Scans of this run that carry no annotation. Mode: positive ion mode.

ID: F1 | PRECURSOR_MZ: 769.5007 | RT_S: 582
# m/z,abundance
97.1025,18
120.9664,20
164.0089,74
184.0737,456
195.0029,1000
196.0105,31
196.0734,18
197.0063,18
487.2407,18
575.4384,23
575.5056,212
576.5071,57
577.5129,58
597.4855,104
598.4963,48
599.5105,20
603.5372,30
604.5161,18
605.5482,39
606.5508,22
625.5196,34
627.5293,46
629.5576,48
631.5719,28
766.5288,23
767.5378,34
767.6053,22
769.5042,239
$$$$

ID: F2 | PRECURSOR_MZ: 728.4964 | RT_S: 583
# m/z,abundance
117.0923,34
157.1051,22
157.1287,28
175.1327,32
184.0739,307
195.0010,103
331.2126,27
339.2937,20
389.2579,24
447.2984,32
448.3057,19
503.3195,18
505.3314,35
506.3438,22
537.4870,39
563.3754,27
589.5237,71
590.5224,43
591.5394,50
599.5063,34
601.5176,32
603.5327,78
604.5328,23
621.4171,37
627.5391,17
679.4644,19
725.5278,22
728.5008,1000
$$$$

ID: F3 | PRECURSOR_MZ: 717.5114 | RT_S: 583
# m/z,abundance
117.0913,166
155.0112,64
175.1316,100
184.0754,270
239.2349,72
247.2408,101
265.2569,62
306.2815,97
308.2946,268
309.2936,73
337.2746,77
371.2375,69
389.2503,165
447.2903,183
505.3418,180
506.3401,67
549.4902,378
550.4849,145
563.3860,88
564.3833,80
575.5032,985
576.5052,378
577.5223,1000
578.5226,280
601.5156,74
621.4179,95
679.4668,78
715.5851,135
$$$$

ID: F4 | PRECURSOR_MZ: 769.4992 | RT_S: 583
# m/z,abundance
121.1016,30
164.0098,93
176.9936,27
184.0728,490
185.0792,35
195.0034,1000
196.0071,45
313.2726,31
337.1701,21
441.2360,26
575.4093,21
575.5072,175
576.5094,90
577.5129,65
597.4852,82
598.4927,40
599.5031,32
603.5333,32
625.5162,30
627.5440,39
629.5427,43
630.5561,35
631.5563,21
766.0158,37
766.5279,44
767.4734,23
767.5361,21
769.5040,312
$$$$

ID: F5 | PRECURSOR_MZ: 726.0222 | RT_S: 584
# m/z,abundance
95.0834,255
109.0990,203
117.0915,260
148.9976,257
175.1323,210
184.0716,252
195.0019,400
233.1714,405
337.2776,314
339.2882,229
389.2430,236
447.2994,330
505.3379,486
537.4968,532
550.4946,1000
551.4971,447
563.3829,275
564.3857,236
589.5239,940
590.5146,210
600.5073,330
601.5163,343
602.5303,242
603.5389,631
604.5430,428
625.5104,239
679.4563,281
723.4825,353
$$$$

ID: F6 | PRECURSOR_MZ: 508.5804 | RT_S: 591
# m/z,abundance
506.3675,42
508.5847,1000
$$$$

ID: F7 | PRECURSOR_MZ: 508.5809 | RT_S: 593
# m/z,abundance
506.3579,50
508.5833,1000
$$$$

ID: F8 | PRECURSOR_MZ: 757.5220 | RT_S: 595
# m/z,abundance
125.0002,16
184.0738,1000
185.0777,46
757.5198,130
$$$$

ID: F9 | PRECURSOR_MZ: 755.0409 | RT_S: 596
# m/z,abundance
86.0963,10
117.0889,10
124.9987,15
184.0738,1000
185.0761,14
447.2941,12
505.3385,15
563.3701,11
621.4225,10
$$$$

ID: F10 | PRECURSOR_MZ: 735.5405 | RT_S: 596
# m/z,abundance
99.0807,28
108.0832,23
115.0754,29
117.0910,60
157.1235,33
175.1347,24
184.0737,1000
185.0765,30
195.0039,60
311.2570,23
363.2903,33
474.3808,42
475.3905,27
498.3787,28
549.4907,98
561.4914,28
575.4987,23
577.5193,29
591.5345,126
592.5367,50
732.1393,41
732.5001,71
732.8275,27
733.5541,30
$$$$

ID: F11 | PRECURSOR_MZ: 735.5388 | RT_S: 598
# m/z,abundance
108.0862,80
115.0738,30
166.1299,28
175.1345,33
184.0738,1000
195.0046,98
433.2392,47
474.3804,69
498.3925,45
549.4899,67
561.4852,46
591.5338,121
592.5397,68
732.1397,30
732.4869,120
732.8186,93
733.1576,47
733.4826,32
$$$$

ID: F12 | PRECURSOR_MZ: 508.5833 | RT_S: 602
# m/z,abundance
506.3573,39
508.5842,1000
$$$$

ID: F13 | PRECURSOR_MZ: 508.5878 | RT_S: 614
# m/z,abundance
506.5694,48
508.5833,1000
$$$$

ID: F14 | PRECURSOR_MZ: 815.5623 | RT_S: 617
# m/z,abundance
117.0888,18
157.1230,32
175.1351,25
184.0732,625
185.0760,63
186.1241,38
215.1460,26
233.1761,24
337.1058,20
389.2476,37
390.2563,18
447.2924,57
505.3430,39
506.3411,16
563.3752,34
603.5349,16
621.4221,29
622.4317,27
629.5460,17
675.5510,17
676.5515,19
679.4603,45
680.4554,17
737.4948,23
812.6126,70
813.6190,70
815.5596,1000
$$$$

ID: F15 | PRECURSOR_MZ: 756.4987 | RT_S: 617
# m/z,abundance
86.0973,14
124.9987,12
184.0739,1000
185.0755,28
756.4960,123
$$$$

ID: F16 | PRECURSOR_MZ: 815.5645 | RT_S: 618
# m/z,abundance
99.0817,15
117.0886,30
157.1024,16
175.1341,24
184.0730,418
185.0758,49
186.1236,26
233.1756,19
235.1601,12
337.1075,22
389.2472,37
447.2924,45
448.2947,11
502.3322,14
505.3296,29
563.3792,31
603.5330,13
621.4197,37
622.4303,12
675.5627,21
679.4601,32
680.4575,14
737.5006,27
795.5410,25
796.5531,17
812.6225,37
813.6221,28
815.5597,1000
$$$$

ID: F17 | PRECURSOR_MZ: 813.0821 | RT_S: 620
# m/z,abundance
86.0979,29
115.0757,32
117.0912,57
124.9998,29
146.9814,70
157.1019,31
175.1324,43
184.0737,1000
185.0742,45
186.1243,52
233.1725,23
331.2148,20
389.2545,26
447.2974,33
505.3396,39
549.4858,26
563.3748,53
604.5426,61
621.4094,31
625.5250,21
626.5232,77
627.5204,28
679.4507,38
737.5070,32
750.5123,39
751.5087,38
809.5910,100
810.6043,74
$$$$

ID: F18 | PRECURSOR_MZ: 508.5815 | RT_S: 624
# m/z,abundance
507.3282,79
508.3395,35
508.5835,1000
$$$$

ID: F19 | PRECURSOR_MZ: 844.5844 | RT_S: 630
# m/z,abundance
115.0751,20
117.0908,31
157.1030,14
175.1331,23
186.1260,15
233.1769,14
244.1707,15
389.2542,30
447.2907,43
448.3017,13
505.3408,30
563.3756,43
564.3839,20
621.4133,29
622.4282,15
675.5562,188
676.5566,61
677.5555,24
679.4606,28
703.5795,22
704.5821,14
737.4958,26
738.5106,17
795.5408,24
841.6849,18
842.5781,17
842.6968,22
844.5828,1000
$$$$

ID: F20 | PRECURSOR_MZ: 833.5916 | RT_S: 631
# m/z,abundance
115.0735,37
117.0897,95
157.1028,83
157.1208,61
175.1300,71
184.0731,1000
186.1266,37
233.1724,67
313.2011,41
331.2081,73
387.2285,35
389.2507,134
447.2939,168
448.3036,37
505.3347,130
561.3647,35
563.3765,127
621.4221,119
622.4269,48
679.4603,135
680.4606,49
737.5049,98
738.5054,53
795.5486,94
796.5495,39
830.5711,75
831.0727,45
831.5624,41
$$$$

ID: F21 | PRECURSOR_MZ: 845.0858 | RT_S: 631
# m/z,abundance
115.0751,12
117.0894,24
157.1216,17
175.1334,30
186.1256,29
215.1452,16
233.1783,12
389.2488,34
447.2926,34
505.3389,46
506.3437,31
563.3774,33
564.3852,30
621.4218,47
622.4255,20
675.5573,140
676.5585,51
677.5631,17
679.4608,51
680.4689,30
701.5706,11
737.4963,12
738.5102,12
795.5428,22
841.6747,14
842.6906,18
843.5791,65
845.0840,1000
$$$$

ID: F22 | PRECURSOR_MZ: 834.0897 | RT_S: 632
# m/z,abundance
99.0794,52
108.0865,69
117.0912,237
157.1218,50
175.1315,152
184.0737,1000
185.0768,58
186.1242,82
233.1754,111
313.2004,102
371.2423,63
389.2515,132
445.2751,52
447.2933,205
505.3356,186
506.3414,57
561.3615,55
563.3807,159
564.3828,73
621.4165,135
622.4182,65
679.4636,146
737.5052,118
795.5464,45
830.0477,62
830.5565,72
831.0712,52
832.5594,53
$$$$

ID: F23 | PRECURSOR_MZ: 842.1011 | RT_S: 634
# m/z,abundance
99.0787,144
117.0899,243
175.1324,236
184.0740,320
233.1709,102
244.1589,95
273.1887,105
313.1970,104
389.2476,148
447.2840,278
505.3401,211
563.3767,235
621.4196,274
675.5569,1000
676.5585,447
679.4654,202
701.5767,148
703.5765,104
737.5006,165
790.5307,117
795.5267,106
838.5869,146
839.6653,152
$$$$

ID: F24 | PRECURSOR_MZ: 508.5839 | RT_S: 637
# m/z,abundance
492.5612,37
508.5848,1000
$$$$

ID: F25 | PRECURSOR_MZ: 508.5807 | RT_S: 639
# m/z,abundance
506.5509,44
508.5837,1000
$$$$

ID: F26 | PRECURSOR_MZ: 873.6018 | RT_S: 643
# m/z,abundance
115.0754,23
117.0911,49
157.1072,20
175.1360,29
186.1221,35
215.1482,18
233.1696,21
300.0663,37
389.2495,22
447.2953,45
503.3195,16
505.3357,28
506.3406,19
563.3762,34
621.4163,41
622.4225,23
679.4625,40
680.4568,17
701.5723,48
702.5678,56
703.5859,205
704.5850,81
705.5851,23
737.5098,23
738.5108,16
853.5781,20
871.6352,20
873.6035,1000
$$$$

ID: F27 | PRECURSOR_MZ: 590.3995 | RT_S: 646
# m/z,abundance
236.2400,39
310.3091,39
447.2958,53
587.5562,84
590.3980,1000
$$$$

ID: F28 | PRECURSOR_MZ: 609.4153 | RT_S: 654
# m/z,abundance
203.0619,53
313.1981,44
389.2525,56
447.2937,62
563.3785,74
563.5576,63
609.4146,1000
$$$$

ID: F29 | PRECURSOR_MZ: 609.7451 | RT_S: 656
# m/z,abundance
186.1240,20
380.2474,25
389.2505,29
409.2639,33
447.2947,29
505.3338,37
563.3826,35
609.7467,1000
$$$$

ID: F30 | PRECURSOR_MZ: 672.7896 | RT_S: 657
# m/z,abundance
397.3238,64
447.3018,68
563.3815,61
575.5055,109
576.5022,76
577.5269,61
621.4138,54
669.9304,66
672.7849,1000
$$$$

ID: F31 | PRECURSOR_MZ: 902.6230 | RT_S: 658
# m/z,abundance
115.0741,14
117.0930,33
157.1048,25
186.1251,16
215.1475,30
234.1779,13
273.1909,14
389.2489,23
429.2846,12
447.2965,44
503.3098,14
505.3320,32
563.3760,53
621.4159,35
622.4232,15
679.4619,31
680.4759,27
735.4968,16
737.4979,29
738.5090,18
795.5499,31
796.5482,16
853.5817,24
902.6237,1000
$$$$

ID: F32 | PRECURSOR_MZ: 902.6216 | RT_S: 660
# m/z,abundance
117.0935,24
157.1070,15
159.1382,19
175.1322,24
186.1233,36
215.1437,16
331.2245,17
389.2505,29
447.2947,34
505.3249,40
563.3663,29
621.4249,39
679.4581,29
680.4659,26
731.6100,25
737.5104,61
738.5112,27
795.5519,31
853.5926,23
902.6233,1000
$$$$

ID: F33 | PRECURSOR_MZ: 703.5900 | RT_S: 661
# m/z,abundance
183.0420,47
239.2365,47
313.2680,48
397.3326,51
411.3524,67
425.3702,84
439.3795,64
447.3459,67
575.5020,163
576.5095,92
577.5178,120
603.5349,85
701.4706,66
701.5674,219
703.5879,1000
$$$$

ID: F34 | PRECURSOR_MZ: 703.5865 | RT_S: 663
# m/z,abundance
203.0497,71
397.3324,87
425.3611,90
447.3396,84
537.4823,63
575.5031,171
576.5077,53
577.5158,134
578.5266,64
602.5226,57
603.5398,96
701.5717,267
703.5852,1000
$$$$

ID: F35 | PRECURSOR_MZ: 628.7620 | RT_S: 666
# m/z,abundance
409.2724,48
467.3061,48
505.3353,63
628.7612,1000
$$$$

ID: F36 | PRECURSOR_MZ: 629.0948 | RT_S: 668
# m/z,abundance
117.0903,31
157.1133,30
313.1953,36
389.2490,46
409.2645,27
447.2949,50
505.3346,61
563.3734,54
621.4075,29
626.3965,28
629.0941,1000
$$$$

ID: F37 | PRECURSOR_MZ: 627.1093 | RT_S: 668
# m/z,abundance
137.1074,80
389.2486,134
409.2692,102
438.7906,79
467.3071,81
563.3793,117
621.4167,120
622.4103,113
623.0367,117
624.0373,1000
624.4053,166
625.0446,147
625.2991,94
$$$$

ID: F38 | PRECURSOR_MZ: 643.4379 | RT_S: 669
# m/z,abundance
375.2319,59
447.2968,60
640.4140,159
640.9049,109
643.4348,1000
$$$$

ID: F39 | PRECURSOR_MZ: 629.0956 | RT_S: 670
# m/z,abundance
157.1175,22
175.1321,17
313.2066,25
380.2483,14
380.7531,14
389.2531,39
409.2763,17
409.7690,18
429.2779,16
438.2830,26
439.2917,13
447.2921,30
467.3073,14
467.8290,16
496.3399,18
505.3332,42
563.3942,19
621.4239,32
629.0944,1000
$$$$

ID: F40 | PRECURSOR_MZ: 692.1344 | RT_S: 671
# m/z,abundance
575.5017,69
577.5211,71
690.4374,44
692.1348,1000
$$$$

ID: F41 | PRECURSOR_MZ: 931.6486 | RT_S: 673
# m/z,abundance
99.0832,23
117.0911,19
157.1040,23
175.1339,34
186.1254,17
215.1452,27
302.2091,18
389.2513,29
447.2946,31
505.3325,50
563.3786,22
564.3759,17
621.4203,34
622.4169,19
649.4073,19
679.4597,54
680.4662,17
703.5835,31
737.4974,50
738.5102,34
765.5012,20
795.5359,37
853.5840,16
911.6627,21
929.1643,21
931.6414,1000
$$$$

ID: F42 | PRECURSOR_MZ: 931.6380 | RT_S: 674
# m/z,abundance
87.0430,21
157.1214,55
175.1330,20
177.1162,24
200.1259,30
206.1386,22
273.1851,28
302.2078,20
389.2595,30
447.2965,37
475.2864,39
505.3274,43
533.3324,20
563.3763,43
591.3829,23
621.4227,21
650.4224,20
679.4663,30
703.5787,51
704.5886,24
707.4529,29
737.4913,24
765.5225,21
795.5253,20
928.1397,22
929.1436,22
929.6606,20
931.6393,1000
$$$$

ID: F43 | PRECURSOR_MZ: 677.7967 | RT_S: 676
# m/z,abundance
438.2989,45
453.2974,47
674.5123,54
675.4357,46
675.5557,163
677.7940,1000
$$$$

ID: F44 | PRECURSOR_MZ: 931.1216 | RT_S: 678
# m/z,abundance
87.0447,42
99.0802,24
115.0744,32
117.0909,29
157.1216,56
229.1481,28
475.2885,32
533.3301,26
591.3737,27
649.4076,53
703.5842,61
707.4628,41
766.4918,26
823.5484,33
928.1562,53
928.6317,45
929.1342,42
931.1187,1000
$$$$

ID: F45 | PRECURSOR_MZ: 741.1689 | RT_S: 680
# m/z,abundance
432.2771,60
447.2936,73
548.3497,52
575.4370,179
737.6119,56
741.1674,1000
$$$$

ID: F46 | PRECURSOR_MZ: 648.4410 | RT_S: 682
# m/z,abundance
117.0910,44
197.1188,28
264.2696,77
380.2426,23
389.2503,53
409.2679,49
438.2867,33
447.2937,39
448.2984,24
496.3283,34
561.3658,25
612.9127,22
621.4240,34
622.4267,20
648.4423,1000
$$$$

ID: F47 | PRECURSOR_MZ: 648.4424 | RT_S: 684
# m/z,abundance
117.0908,17
264.2703,24
313.1971,38
322.2042,27
351.2258,18
371.2385,30
380.2443,25
389.2463,54
409.2686,29
409.7712,38
438.2913,19
438.7906,32
447.3024,27
467.3084,47
481.2498,16
496.3281,39
504.3207,16
505.3410,50
554.3763,17
563.3757,39
564.3823,22
583.3916,17
621.4145,30
622.4182,17
641.4319,17
648.4424,1000
$$$$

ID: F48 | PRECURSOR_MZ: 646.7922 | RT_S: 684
# m/z,abundance
117.0897,515
186.1281,386
233.1753,328
264.2716,813
313.1966,369
351.2214,452
380.2487,656
389.2570,340
409.2638,486
409.7690,457
438.2913,415
447.2929,548
467.3040,506
496.3300,606
496.8307,361
505.3380,1000
525.3530,618
621.4194,689
622.4116,394
643.4363,415
643.7723,448
$$$$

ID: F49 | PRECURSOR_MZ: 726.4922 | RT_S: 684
# m/z,abundance
148.9987,232
195.0061,62
409.2603,68
467.3121,49
578.5185,74
597.4838,94
599.4953,49
603.5420,133
604.5386,55
685.4310,108
723.4938,110
724.4939,92
724.8119,77
726.4941,1000
$$$$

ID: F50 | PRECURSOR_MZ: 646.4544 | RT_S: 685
# m/z,abundance
99.0823,371
117.0908,396
215.1483,278
233.1754,323
244.1611,249
264.2708,933
265.2731,329
371.2426,342
380.2449,553
380.7506,326
389.1980,249
389.2510,447
409.2662,828
429.2791,259
438.2871,936
438.7906,492
447.2928,917
448.2929,249
467.3120,1000
496.3290,444
505.3384,914
525.3452,390
563.3794,642
612.4161,252
621.4249,729
622.4179,294
632.4203,294
643.4481,412
$$$$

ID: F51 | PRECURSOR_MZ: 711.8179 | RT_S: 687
# m/z,abundance
99.0816,61
409.2672,53
495.2597,51
505.3247,51
711.8165,1000
$$$$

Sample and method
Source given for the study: food metagenome
Mass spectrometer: maXis
Material: food
Method: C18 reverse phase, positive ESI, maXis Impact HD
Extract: ethanol-water
Project: GFOP - Food - Plate1-26;28
Tags: Food, Global FoodOmics, GFOP, Beverage
